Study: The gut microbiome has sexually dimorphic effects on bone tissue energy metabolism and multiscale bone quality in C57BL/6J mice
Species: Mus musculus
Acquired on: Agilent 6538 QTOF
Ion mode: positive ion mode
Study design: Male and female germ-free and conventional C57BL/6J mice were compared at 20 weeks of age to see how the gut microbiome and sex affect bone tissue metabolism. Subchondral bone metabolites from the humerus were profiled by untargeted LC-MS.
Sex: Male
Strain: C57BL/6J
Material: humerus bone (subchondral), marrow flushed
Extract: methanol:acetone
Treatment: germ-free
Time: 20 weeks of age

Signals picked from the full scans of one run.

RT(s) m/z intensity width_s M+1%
118 430.259 7.3e3 14 -
119 912.613 3.8e4 30 61
119 340.355 3.2e4 37 26
119 240.149 1.4e4 8 -
119 294.932 1.0e4 46 -
120 407.182 2.3e4 23 -
120 882.602 1.7e4 11 49
120 312.322 1.6e4 33 -
120 854.570 8.9e3 22 -
120 429.163 8.6e3 15 -
122 868.586 1.4e5 11 48
122 324.241 7.9e4 33 25
122 859.529 4.5e4 11 45
122 344.209 2.0e4 37 -
122 284.290 1.8e4 30 -
122 553.275 9.1e3 16 -
123 845.516 4.4e5 10 44
123 840.558 6.7e4 38 44
123 372.238 4.9e4 38 30
123 296.205 1.4e4 40 -
123 913.503 9.7e3 7 -
124 434.250 6.2e4 10 44
126 261.128 2.4e6 18 11
126 358.222 4.9e4 34 28
126 702.850 1.8e4 22 -
126 634.865 1.7e4 19 -
126 956.642 1.2e4 14 52
127 566.880 1.8e4 22 -
127 498.891 1.7e4 29 -
127 770.841 1.5e4 18 -
127 906.813 1.0e4 19 -
127 301.122 9.0e3 18 -
128 158.959 4.0e4 50 -
128 230.245 3.6e4 30 -
128 430.908 2.8e4 31 -
128 258.275 1.9e4 33 -
128 838.824 1.5e4 18 -
128 974.801 8.6e3 10 -
128 676.854 6.8e3 7 -
130 226.948 1.4e5 35 -
130 328.230 3.2e4 15 -
130 362.924 2.3e4 33 -
130 283.172 1.7e4 15 -
130 608.866 1.0e4 25 -
130 473.193 9.8e3 16 -
130 123.154 8.6e3 7 -
130 277.118 6.3e3 5 -
131 540.878 8.3e3 20 -
133 903.555 3.5e4 12 50
133 463.274 2.9e4 10 45
133 451.212 2.0e4 22 -
133 597.302 8.3e3 12 -
134 889.538 2.9e5 11 46
134 456.264 2.1e5 11 52
134 884.587 2.5e4 35 52
134 130.155 1.4e4 45 -
134 454.283 1.2e4 11 -
134 453.786 1.1e4 8 -
134 957.525 7.0e3 5 -
134 991.790 6.1e3 18 -
135 138.101 7.1e4 15 -
135 104.990 1.1e4 14 -
135 203.046 8.8e3 18 -
135 855.815 8.3e3 34 -
137 305.154 1.2e6 15 13
137 529.294 1.0e4 7 -
137 923.801 6.9e3 20 -
138 787.831 1.1e4 20 -
139 345.145 8.1e3 12 -
141 102.088 1.2e5 80 7
142 137.106 3.2e4 86 -
142 517.218 7.2e3 12 -
143 485.282 5.1e4 12 54
143 206.170 3.1e4 31 -
143 372.252 2.9e4 12 -
143 495.231 1.6e4 19 -
143 327.197 1.6e4 12 -
143 447.894 1.6e4 16 -
143 947.577 1.4e4 27 53
143 217.097 1.4e4 10 -
143 340.355 1.1e4 11 -
143 719.843 1.0e4 33 -
143 511.830 6.2e3 5 -
143 489.813 6.1e3 7 -
145 933.562 1.0e5 26 49
145 212.140 1.5e4 97 -
145 928.607 1.2e4 27 58
145 515.882 1.1e4 34 -
145 583.873 1.1e4 35 -
145 104.204 7.1e3 74 -
145 104.211 6.9e3 83 -
145 104.229 6.1e3 14 -
146 478.275 2.9e5 14 53
146 475.799 3.2e4 12 69
146 344.222 1.5e4 11 -
146 226.152 1.2e4 94 -
146 651.855 1.0e4 33 -
148 200.950 1.2e4 26 -
148 454.276 1.1e4 14 -
148 379.913 1.0e4 31 -
148 940.791 7.5e3 20 -
149 349.176 7.3e5 15 -
149 350.184 1.0e5 14 -
149 120.101 8.4e4 30 -
149 447.901 1.7e4 35 -
149 551.305 9.9e3 15 -
149 365.153 7.9e3 11 -
150 351.180 1.9e4 14 -
150 736.831 8.5e3 31 -
150 872.806 7.9e3 26 -
150 434.250 7.8e3 10 -
150 846.516 6.8e3 7 -
150 957.785 6.7e3 11 -
152 123.088 7.7e5 40 -
152 396.904 9.6e3 16 -
152 668.844 9.6e3 25 -
152 139.100 7.7e3 42 -
152 1025.766 6.1e3 12 -
153 107.965 8.3e4 16 -
153 243.936 6.4e4 26 -
153 464.885 1.5e4 18 -
153 175.952 1.2e4 15 -
153 532.869 1.2e4 11 -
153 617.850 1.2e4 10 -
153 600.860 1.1e4 31 -
153 260.925 1.0e4 7 -
153 753.826 1.0e4 12 -
153 481.879 9.3e3 8 -
153 838.804 8.4e3 8 -
153 889.798 8.2e3 12 -
153 906.788 8.0e3 7 -
153 702.831 7.7e3 8 -
153 974.776 7.3e3 5 -
154 549.861 1.0e4 12 -
154 804.819 8.7e3 29 -
156 507.300 4.2e4 26 55
156 539.262 1.0e4 22 -
156 504.820 7.6e3 8 -
156 311.923 7.4e3 26 -
157 500.290 2.0e5 23 51
157 118.120 2.6e4 127 -
157 977.592 2.5e4 26 59
157 395.208 1.8e4 14 -
157 272.178 9.4e3 25 -
158 497.812 4.3e4 10 21
158 250.196 2.5e4 15 -
158 508.280 2.2e4 8 51
158 573.315 6.5e3 8 -
160 217.103 1.0e4 14 -
161 393.206 5.9e5 14 18
161 103.952 1.4e5 97 -
161 105.951 6.8e4 94 -
161 371.219 2.0e4 12 -
161 476.292 1.2e4 15 52
161 372.238 1.1e4 35 -
161 200.950 8.2e3 11 -
161 234.976 7.6e3 10 -
161 362.917 7.1e3 15 -
163 409.178 8.1e4 10 -
163 388.249 3.7e4 12 22
163 416.278 1.5e4 12 -
163 160.127 1.3e4 65 -
163 456.762 9.6e3 18 -
163 362.924 8.5e3 10 -
163 411.178 8.4e3 5 -
164 200.945 7.7e3 14 -
165 181.007 1.2e4 16 -
167 554.364 8.4e3 23 -
167 526.833 8.1e3 14 -
168 529.310 2.6e4 25 54
169 137.041 1.2e4 19 -
169 583.285 8.9e3 20 -
169 537.293 8.9e3 10 -
169 551.828 6.6e3 11 -
169 562.360 6.4e3 8 -
171 522.300 8.9e4 23 58
171 530.287 3.7e4 12 60
171 519.823 3.1e4 20 60
171 140.103 1.9e4 12 -
171 319.132 1.4e4 25 -
171 527.815 7.0e3 7 -
171 1021.617 6.7e3 19 -
172 432.274 4.7e4 12 23
172 415.250 9.9e3 10 -
172 542.343 7.8e3 14 -
173 124.082 9.3e5 15 7
175 437.227 4.6e5 14 21
175 453.201 1.4e5 12 19
175 460.307 1.6e4 12 -
176 152.115 1.8e4 80 -
176 124.163 8.4e3 46 -
178 138.101 1.1e5 49 10
178 166.128 1.1e4 89 -
178 217.103 9.0e3 41 -
178 259.909 6.8e3 54 -
179 160.127 7.5e3 8 -
180 551.322 1.4e4 22 -
180 576.376 8.5e3 8 80
180 447.894 6.3e3 8 -
182 541.841 1.5e4 20 -
182 559.312 7.3e3 14 73
182 584.369 7.0e3 8 -
183 385.171 1.7e4 10 -
183 453.157 1.3e4 11 -
183 541.833 1.2e4 12 75
183 134.113 1.2e4 117 -
183 147.087 6.5e3 54 -
184 544.313 5.7e4 19 57
184 357.143 3.5e4 10 18
184 371.159 3.5e4 8 -
184 552.302 2.8e4 19 54
184 439.141 1.2e4 8 -
184 425.131 1.1e4 8 -
184 627.308 6.3e3 18 -
186 476.299 2.7e4 12 29
186 343.126 1.4e4 20 -
186 493.113 6.6e3 15 -
187 363.155 3.4e4 19 -
187 520.315 1.3e4 7 51
187 244.072 1.1e4 19 -
188 481.253 3.8e5 12 22
188 497.230 1.3e5 12 24
188 504.328 1.6e4 12 31
188 549.241 1.0e4 11 -
190 134.093 1.7e4 120 -
192 598.391 1.0e4 18 56
194 108.077 3.3e4 116 -
195 573.332 1.1e4 18 76
195 581.321 6.4e3 12 -
197 566.325 2.9e4 19 59
197 574.315 1.9e4 19 36
197 160.132 7.7e3 22 -
198 407.182 4.4e4 19 19
199 453.164 8.9e3 31 -
199 423.154 7.7e3 15 -
201 542.327 1.1e4 14 59
202 548.353 1.7e4 12 -
202 498.891 7.0e3 18 -
203 525.285 2.7e5 11 -
203 541.259 1.1e5 12 24
203 526.282 6.8e4 11 22
203 520.323 1.4e4 14 -
203 593.272 1.2e4 10 -
203 217.097 7.1e3 23 -
203 447.901 6.2e3 33 -
205 620.402 1.0e4 18 77
206 544.313 5.2e4 16 21
206 552.302 2.2e4 18 34
206 556.856 7.5e3 33 -
207 595.349 6.5e3 15 -
209 430.908 1.5e4 33 -
209 540.878 9.0e3 34 -
210 404.912 7.4e3 30 -
212 226.948 8.6e4 45 -
212 608.866 1.1e4 29 -
212 453.157 8.4e3 10 -
212 336.918 8.1e3 23 -
212 676.854 7.8e3 30 -
212 452.210 7.3e3 18 -
213 451.212 3.2e4 19 -
213 200.950 1.6e4 35 -
213 467.182 8.2e3 16 -
213 498.899 7.7e3 11 -
214 472.898 7.6e3 27 -
214 572.325 7.3e3 10 61
214 702.859 6.6e3 14 -
214 760.812 6.5e3 18 -
216 564.349 1.6e4 11 -
216 566.880 1.1e4 30 -
216 634.865 6.2e3 26 -
217 585.277 9.1e4 11 27
217 362.924 1.3e4 37 -
217 624.846 6.8e3 27 -
217 702.850 6.5e3 23 -
217 786.826 6.5e3 23 -
217 378.897 6.1e3 23 -
218 569.309 2.1e5 11 26
218 566.325 3.7e4 16 68
218 574.315 2.4e4 16 70
218 592.383 1.6e4 10 -
218 637.295 1.2e4 11 -
218 642.415 8.1e3 16 69
218 446.879 7.3e3 14 -
218 650.399 6.9e3 15 63
218 692.827 6.9e3 22 -
218 582.302 6.2e3 5 -
220 365.100 2.4e4 11 -
221 420.882 8.1e3 53 -
221 352.890 7.7e3 27 -
221 586.354 6.4e3 11 -
222 216.918 3.8e4 23 -
222 588.841 1.8e4 16 -
222 495.231 1.3e4 14 -
222 122.160 6.7e3 59 -
224 120.101 6.3e4 49 -
224 218.915 1.1e4 23 -
224 206.890 9.0e3 11 -
224 162.145 8.6e3 25 -
224 664.426 6.4e3 12 70
224 410.854 6.1e3 20 -
227 232.891 2.0e4 26 -
228 588.343 2.6e4 15 30
228 228.155 9.7e3 10 -
229 206.170 9.6e4 11 -
229 596.325 2.1e4 15 57
229 266.068 1.9e4 34 -
229 162.109 6.2e3 18 -
232 613.328 1.1e5 12 32
232 250.196 8.6e4 10 15
232 272.178 3.4e4 10 -
232 112.895 2.6e4 22 -
232 114.891 1.4e4 19 -
232 672.419 6.5e3 11 89
233 629.305 7.5e4 11 33
233 636.409 7.0e3 8 -
233 104.236 6.7e3 20 -
233 106.108 6.4e3 31 -
235 121.102 7.7e3 124 -
235 234.891 7.1e3 26 -
235 104.246 6.9e3 12 -
235 248.866 6.6e3 30 -
235 608.377 6.4e3 12 -
240 610.352 1.5e4 12 64
242 150.123 2.8e4 117 -
242 618.343 2.0e4 12 64
242 626.324 1.0e4 10 79
244 316.206 2.4e4 14 -
244 160.127 1.2e4 33 -
246 657.354 4.8e4 11 37
246 148.110 1.6e4 129 -
247 169.983 5.5e4 11 -
247 103.127 1.8e4 75 -
247 305.957 1.5e4 11 -
247 340.176 1.4e4 8 31
248 673.330 8.5e4 10 32
248 680.433 1.4e4 10 -
248 321.928 9.9e3 15 -
248 652.406 9.9e3 5 -
250 136.110 7.8e4 97 -
250 162.123 1.5e4 124 -
250 122.141 1.4e4 83 -
250 121.086 1.2e4 89 -
250 122.160 7.7e3 8 -
251 102.127 2.4e5 75 -
251 632.370 7.1e3 11 79
252 112.046 2.2e4 37 -
252 640.354 1.4e4 12 64
252 378.897 8.1e3 22 -
252 107.070 7.4e3 93 -
254 122.095 3.7e5 95 -
254 242.922 3.3e4 27 -
254 282.043 1.4e4 33 -
254 648.343 1.3e4 11 62
254 174.934 7.5e3 27 -
255 167.152 2.2e4 38 -
255 258.896 1.6e4 16 -
255 446.879 1.0e4 20 -
255 106.948 9.6e3 30 -
255 462.855 6.8e3 12 -
255 394.869 6.4e3 12 -
257 122.923 2.5e4 19 -
257 162.145 8.9e3 15 -
258 104.104 2.8e6 38 5
258 250.196 2.0e5 5 14
258 206.170 1.7e5 5 12
258 100.109 1.4e5 35 7
258 176.035 3.0e4 11 -
258 160.132 1.6e4 7 -
258 139.121 1.5e4 19 -
258 218.170 1.5e4 5 -
258 272.178 1.5e4 8 -
258 328.009 1.4e4 7 -
258 162.109 1.1e4 7 -
258 141.134 8.7e3 12 -
258 116.106 6.1e3 19 -
259 294.221 8.3e4 7 15
259 132.075 8.0e4 7 -
259 266.193 7.3e4 8 -
259 176.062 3.8e4 10 -
259 222.164 3.7e4 7 -
259 192.010 3.7e4 8 -
259 232.149 3.6e4 10 -
259 316.206 3.4e4 7 -
259 304.147 3.3e4 7 -
259 132.099 3.1e4 8 -
259 338.247 2.8e4 7 -
259 304.165 2.5e4 8 -
259 192.034 2.4e4 7 -
259 244.148 1.3e4 8 -
259 208.007 1.3e4 7 -
259 312.033 9.9e3 5 -
261 332.198 1.0e5 12 16
261 288.174 8.7e4 8 -
261 310.218 6.3e4 11 16
261 348.176 5.5e4 8 20
261 192.121 2.9e4 11 -
261 188.065 1.3e4 8 -
261 262.163 1.2e4 8 -
261 267.193 1.1e4 7 -
261 226.022 8.0e3 14 -
